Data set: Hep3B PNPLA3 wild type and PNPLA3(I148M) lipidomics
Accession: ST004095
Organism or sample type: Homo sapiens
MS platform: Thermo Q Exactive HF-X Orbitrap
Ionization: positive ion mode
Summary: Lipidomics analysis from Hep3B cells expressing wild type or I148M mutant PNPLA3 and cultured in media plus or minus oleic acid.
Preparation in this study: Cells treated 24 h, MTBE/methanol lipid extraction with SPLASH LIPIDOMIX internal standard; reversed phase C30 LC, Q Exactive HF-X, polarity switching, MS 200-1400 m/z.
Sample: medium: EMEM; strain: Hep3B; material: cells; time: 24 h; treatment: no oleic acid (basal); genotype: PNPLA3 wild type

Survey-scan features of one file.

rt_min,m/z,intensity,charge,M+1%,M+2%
21.46,1715.6017,1.6e6,1,120,67
21.46,874.3276,1.0e6,-,-,-
21.46,1503.4022,9.9e5,1,111,-
21.46,756.6643,9.1e5,1,67,-
21.46,504.0407,7.5e5,-,-,-
21.46,1317.2163,7.0e5,1,126,-
21.46,216.7003,5.9e5,-,-,-
21.48,1291.2023,6.8e6,1,108,48
21.48,654.6181,2.5e6,1,53,-
21.48,980.8639,2.2e6,1,88,-
21.48,810.7906,1.7e6,-,-,-
21.48,234.0971,8.7e5,-,-,-
21.48,226.9513,6.4e5,-,-,-
21.48,1060.9270,5.3e5,-,-,-
21.49,1593.4487,2.1e6,1,124,79
21.49,1387.2096,1.1e6,-,-,-
21.49,997.8976,9.1e5,-,-,-
21.49,663.6395,8.8e5,-,-,-
21.49,680.6368,6.5e5,-,-,-
21.49,313.2888,5.9e5,-,-,-
21.51,765.5941,2.5e6,1,61,21
21.51,727.6384,2.5e6,1,58,-
21.51,257.2263,1.8e6,-,-,-
21.51,632.6343,1.4e6,-,-,-
21.51,287.2732,1.2e6,-,-,-
21.51,259.2419,1.1e6,-,-,-
21.51,229.1950,9.9e5,-,-,-
21.51,247.2419,9.1e5,-,-,-
21.51,996.8947,9.0e5,-,-,-
21.51,233.2263,9.0e5,-,-,-
21.51,273.2574,8.1e5,-,-,-
21.51,256.2632,8.0e5,-,-,-
21.51,219.2106,6.6e5,-,-,-
21.52,243.2108,2.1e6,-,-,-
21.52,800.6905,2.1e6,1,64,-
21.52,772.6819,1.8e6,-,-,-
21.52,1476.2435,1.5e6,1,118,-
21.52,1685.5106,1.4e6,1,154,91
21.52,1407.2649,1.3e6,1,75,-
21.52,215.1794,1.2e6,-,-,-
21.52,383.3305,1.0e6,-,-,-
21.52,203.1794,9.6e5,-,-,-
21.52,201.1636,8.0e5,-,-,-
21.52,217.1949,7.1e5,-,-,-
21.52,367.2848,6.5e5,-,-,-
21.52,261.2576,5.2e5,-,-,-
21.54,963.8346,4.0e6,1,57,-
21.54,1014.9050,1.9e6,1,73,-
21.54,979.8085,1.4e6,1,52,-
21.54,987.9012,1.3e6,-,-,-
21.54,1665.4528,1.3e6,-,-,-
21.54,727.6704,6.3e5,-,-,-
21.55,1659.4954,5.1e6,1,132,79
21.55,659.5968,3.5e6,1,50,-
21.55,1356.2373,1.6e6,1,55,-
21.55,1028.9152,9.2e5,-,-,-
21.55,1497.3124,9.0e5,1,123,-
21.55,903.8187,6.7e5,-,-,-
21.57,770.6808,5.9e6,1,76,-
21.57,953.7931,5.9e6,1,60,29
21.57,1847.6949,4.3e6,1,140,101
21.57,657.5928,3.3e6,-,-,-
21.57,974.9108,2.8e6,1,69,-
21.57,631.5653,2.3e6,1,37,-
21.57,1873.7121,1.6e6,1,105,91
21.57,1633.4849,1.4e6,1,157,-
21.57,330.2635,5.5e5,-,-,-
21.57,989.8447,5.5e5,-,-,-
21.57,1044.9909,5.4e5,-,-,-
21.58,924.5888,2.2e6,-,-,-
21.58,941.2496,1.9e6,-,-,-
21.58,942.2650,1.5e6,-,-,-
21.58,925.5799,1.4e6,-,-,-
21.58,233.2114,9.1e5,-,-,-
21.58,549.4876,9.1e5,-,-,-
21.58,681.5950,8.6e5,-,-,-
21.58,233.2181,6.7e5,-,-,-
21.58,601.4718,5.5e5,-,-,-
21.60,703.6548,1.3e6,-,-,-
21.60,603.5350,1.2e6,1,59,-
21.60,1826.6356,1.2e6,1,115,-
21.60,546.2848,8.1e5,-,-,-
21.60,408.3681,7.5e5,-,-,-
21.60,708.6072,7.4e5,-,-,-
21.60,512.3003,6.5e5,-,-,-
21.61,956.8636,5.6e6,1,62,-
21.61,967.8794,1.8e6,-,-,-
21.61,743.6778,1.0e6,-,-,-
21.61,639.5813,9.2e5,-,-,-
21.61,661.6112,9.1e5,-,-,-
21.61,226.9647,8.3e5,-,-,-
21.61,211.1327,6.6e5,-,-,-
21.63,948.8940,5.6e6,1,69,-
21.63,914.8839,4.7e6,-,-,-
21.63,899.9074,3.0e6,-,-,-
21.63,1800.6141,2.5e6,1,140,79
21.63,226.7076,1.6e6,-,-,-
21.63,226.7142,1.4e6,-,-,-
21.63,900.8991,1.0e6,-,-,-
21.63,1022.9295,1.0e6,-,-,-
21.63,628.4993,9.9e5,-,-,-
21.64,577.5186,6.7e6,1,36,-
21.64,898.9176,4.6e6,-,-,-
21.64,915.8997,2.7e6,1,29,-
21.64,679.6340,7.8e5,-,-,-
21.64,716.5515,6.1e5,-,-,-
21.64,438.2274,5.2e5,-,-,-
21.66,1775.6074,2.7e6,-,-,-
21.66,732.5495,1.0e6,-,-,-
21.66,701.6549,8.8e5,-,-,-
21.66,674.6186,7.7e5,-,-,-
21.66,231.0932,7.5e5,-,-,-
21.67,922.8760,5.7e6,1,40,-
21.67,873.2428,4.1e6,-,-,-
21.67,888.5201,3.7e6,-,-,-
21.67,889.5377,2.5e6,-,-,-
21.67,874.2343,2.4e6,-,-,-
21.67,214.3527,1.5e6,-,-,-
21.67,658.5958,1.4e6,-,-,-
21.67,220.2102,1.4e6,-,-,-
21.67,220.4547,9.6e5,-,-,-
21.67,302.7935,9.4e5,-,-,-
21.68,551.5032,5.9e6,1,41,-
21.68,746.6568,3.6e6,-,-,-
21.68,1010.9110,3.1e6,1,99,-
21.68,1544.4362,2.4e6,-,-,-
21.68,220.2038,1.5e6,-,-,-
21.68,565.5661,8.2e5,-,-,-
21.70,1338.2708,3.4e6,1,102,-
21.70,758.6802,2.9e6,-,-,-
21.70,383.3670,2.3e6,-,-,-
21.70,1957.9093,1.1e6,-,-,-
21.70,496.4208,9.3e5,-,-,-
21.70,527.4343,7.3e5,-,-,-
21.70,239.1485,6.7e5,-,-,-
21.72,1316.2948,6.7e6,1,81,33
21.72,1301.2672,3.9e6,-,-,-
21.72,245.2262,2.2e6,-,-,-
21.72,680.6333,2.2e6,-,-,-
21.72,1532.4371,1.7e6,-,-,-
21.72,658.6512,1.3e6,-,-,-
21.72,1531.4317,1.1e6,-,-,-
21.72,731.7021,9.9e5,-,-,-
21.72,352.2456,9.7e5,-,-,-
21.73,674.6710,6.6e6,-,-,-
21.73,972.8944,6.4e6,1,69,-
21.73,247.2418,5.5e6,1,21,-
21.73,229.1950,3.9e6,1,22,-
21.73,313.2885,2.8e6,-,-,-
21.73,214.3568,2.4e6,-,-,-
21.73,299.2729,2.0e6,-,-,-
21.73,285.2574,1.7e6,-,-,-
21.73,235.2417,1.4e6,-,-,-
21.73,220.5434,1.3e6,-,-,-
21.73,386.3777,1.2e6,-,-,-
21.73,220.2138,1.2e6,-,-,-
21.73,271.2417,1.1e6,-,-,-
21.73,702.6867,1.0e6,-,-,-
21.73,207.2105,8.7e5,-,-,-
21.73,302.7891,8.3e5,-,-,-
21.75,215.1794,6.9e6,1,23,-
21.75,1309.2518,6.1e6,1,119,41
21.75,273.2573,5.2e6,1,19,-
21.75,367.2856,4.9e6,-,-,-
21.75,203.1793,4.8e6,1,22,-
21.75,371.4346,4.6e6,-,-,-
21.75,233.2263,4.4e6,1,25,-
21.75,219.2106,4.4e6,-,-,-
21.75,201.1637,3.8e6,1,23,-
21.75,217.1950,3.6e6,-,-,-
21.75,261.2574,2.9e6,1,20,-
21.75,205.1950,2.1e6,-,-,-
21.75,674.5924,1.8e6,-,-,-
21.75,651.6065,1.7e6,-,-,-
21.75,221.2262,1.6e6,-,-,-
21.75,327.3042,1.6e6,-,-,-
21.75,255.2104,1.6e6,-,-,-
21.75,372.4464,1.5e6,-,-,-
21.75,368.2799,1.4e6,-,-,-
21.75,658.5100,1.3e6,-,-,-
21.75,231.2105,9.5e5,-,-,-
21.75,241.1947,8.8e5,-,-,-
21.75,249.2574,7.5e5,-,-,-
21.76,1302.2020,4.3e6,1,128,54
21.76,1331.2273,2.3e6,1,100,-
21.76,1352.2923,1.7e6,1,100,88
21.76,219.7604,1.6e6,-,-,-
21.76,219.8721,1.2e6,-,-,-
21.76,739.7033,1.1e6,-,-,-
21.76,219.6492,1.1e6,-,-,-
21.76,724.6604,1.0e6,-,-,-
21.76,644.4944,9.8e5,-,-,-
21.76,219.8777,7.2e5,-,-,-
21.76,1305.3410,7.1e5,-,-,-
21.76,688.5205,6.8e5,-,-,-
21.76,1306.3216,6.3e5,-,-,-
21.78,982.8783,1.1e6,-,-,-
21.78,1028.9154,7.8e5,-,-,-
21.79,1345.2500,6.2e6,1,113,55
21.79,663.4533,4.4e6,1,46,-
